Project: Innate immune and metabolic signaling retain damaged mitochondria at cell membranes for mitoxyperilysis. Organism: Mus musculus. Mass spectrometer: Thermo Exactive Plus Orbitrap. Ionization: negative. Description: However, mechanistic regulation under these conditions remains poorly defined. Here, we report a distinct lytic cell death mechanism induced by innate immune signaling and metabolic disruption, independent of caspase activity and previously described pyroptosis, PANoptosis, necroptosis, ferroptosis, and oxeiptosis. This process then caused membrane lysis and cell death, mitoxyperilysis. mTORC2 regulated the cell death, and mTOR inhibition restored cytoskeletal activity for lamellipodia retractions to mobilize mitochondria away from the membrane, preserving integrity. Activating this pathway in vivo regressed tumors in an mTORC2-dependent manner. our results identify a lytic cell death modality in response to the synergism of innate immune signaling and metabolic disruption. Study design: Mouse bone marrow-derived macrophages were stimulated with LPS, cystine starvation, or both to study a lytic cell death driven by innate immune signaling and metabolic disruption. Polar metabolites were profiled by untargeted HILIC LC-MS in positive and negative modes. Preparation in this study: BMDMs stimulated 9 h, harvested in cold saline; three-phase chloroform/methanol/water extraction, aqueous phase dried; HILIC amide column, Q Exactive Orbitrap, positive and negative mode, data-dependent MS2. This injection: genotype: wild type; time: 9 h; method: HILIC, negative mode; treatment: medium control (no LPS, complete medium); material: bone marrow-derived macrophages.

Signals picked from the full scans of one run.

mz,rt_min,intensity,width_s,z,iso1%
358.2423,8.03,4.0e4,12,-,-
299.2589,8.03,3.7e4,22,-,-
307.0975,8.07,4.1e5,7,1,16
174.0196,8.07,9.9e4,37,-,-
158.8709,8.07,9.9e4,64,-,-
204.0301,8.07,5.2e4,42,-,-
775.5543,8.07,5.0e4,49,1,59
69.0342,8.07,3.8e4,25,-,-
197.0607,8.07,3.7e4,42,-,-
747.5203,8.12,4.9e5,17,1,43
146.9660,8.12,1.8e5,71,-,-
188.9515,8.12,1.2e5,10,-,-
190.9486,8.12,8.3e4,10,-,-
745.5047,8.12,4.0e4,57,-,-
71.0498,8.16,1.6e5,27,-,-
71.0134,8.16,1.6e5,29,-,-
159.0299,8.16,1.1e5,34,-,-
719.4895,8.16,5.1e4,12,-,-
116.0435,8.20,8.6e5,27,1,8
160.0404,8.20,1.3e5,49,-,-
482.2942,8.20,5.7e4,12,-,-
721.5056,8.20,4.8e4,30,1,48
170.0822,8.20,4.1e4,27,-,-
121.0295,8.24,4.4e5,71,-,-
141.0557,8.24,4.4e4,22,-,-
211.0975,8.24,4.3e4,35,-,-
127.8974,8.28,1.8e5,93,-,-
231.1236,8.28,1.0e5,17,-,-
261.0223,8.28,1.0e5,15,1,13
123.9021,8.32,9.3e5,103,-,-
370.2785,8.36,9.8e4,34,-,-
571.1661,8.36,6.7e4,7,-,-
243.0458,8.36,5.6e4,25,-,-
153.0325,8.36,5.1e4,20,-,-
462.3176,8.36,4.3e4,39,-,-
182.0459,8.40,5.1e4,35,-,-
217.1080,8.49,1.2e5,12,-,-
171.8319,8.49,9.8e4,39,-,-
248.0345,8.49,7.6e4,32,-,-
127.0401,8.49,5.9e4,17,-,-
406.2552,8.49,5.7e4,44,1,28
98.0611,8.49,5.4e4,27,-,-
176.0388,8.53,5.2e5,30,-,-
125.0245,8.57,3.6e5,27,1,5
261.0072,8.57,1.0e5,25,-,-
426.3410,8.57,5.0e4,44,1,29
279.0039,8.57,4.5e4,59,-,-
94.9808,8.61,1.2e6,25,-,-
145.0870,8.61,1.6e5,32,-,-
242.1761,8.61,1.1e5,15,-,-
163.0401,8.61,8.3e4,15,-,-
173.1182,8.61,8.0e4,22,-,-
251.0923,8.61,6.7e4,22,-,-
243.0273,8.61,5.0e4,73,-,-
152.9395,8.61,4.0e4,22,-,-
167.8367,8.65,3.6e5,47,-,-
169.8339,8.65,2.9e5,52,-,-
319.0758,8.65,2.8e5,10,-,-
300.0394,8.65,1.3e5,47,-,-
277.0069,8.65,6.7e4,93,-,-
202.1086,8.69,8.2e5,15,1,7
349.1060,8.69,2.2e5,25,1,22
766.5198,8.69,9.8e4,59,1,57
742.5414,8.69,8.9e4,63,1,44
284.2228,8.69,8.4e4,7,-,-
215.0328,8.69,7.9e4,98,-,-
317.0600,8.69,7.6e4,10,-,-
738.4869,8.69,6.8e4,27,-,-
333.0567,8.69,4.6e4,20,-,-
714.5103,8.69,4.2e4,61,1,47
740.5024,8.73,1.9e5,29,1,36
241.0304,8.73,1.3e5,110,-,-
325.1292,8.73,1.1e5,27,1,17
688.4949,8.73,5.4e4,42,1,48
258.1529,8.73,4.9e4,27,-,-
336.0517,8.73,4.2e4,25,-,-
136.8631,8.77,6.9e5,37,-,-
206.0822,8.77,1.1e5,20,-,-
716.5263,8.77,8.1e4,68,1,57
199.0070,8.77,4.1e4,176,-,-
70.9457,8.81,1.1e5,25,-,-
72.9428,8.81,9.6e4,25,-,-
449.1737,8.81,9.1e4,25,-,-
271.0407,8.81,5.0e4,129,-,-
237.0913,8.81,4.7e4,54,-,-
301.1655,8.86,1.9e5,22,1,17
742.4985,8.86,5.4e4,29,-,-
327.0672,8.86,5.1e4,102,-,-
218.0822,8.86,5.1e4,22,-,-
137.9866,8.86,5.1e4,120,-,-
124.9914,8.86,4.6e4,32,-,-
238.0308,8.90,1.5e5,12,-,-
844.6488,8.90,1.1e5,15,1,69
202.0543,8.90,7.5e4,12,-,-
374.1755,8.90,6.7e4,10,-,-
274.0076,8.90,6.3e4,7,-,-
244.1373,8.90,5.2e4,24,-,-
349.0867,8.90,5.0e4,7,-,-
240.0280,8.90,4.4e4,20,-,-
153.0920,8.90,4.4e4,10,-,-
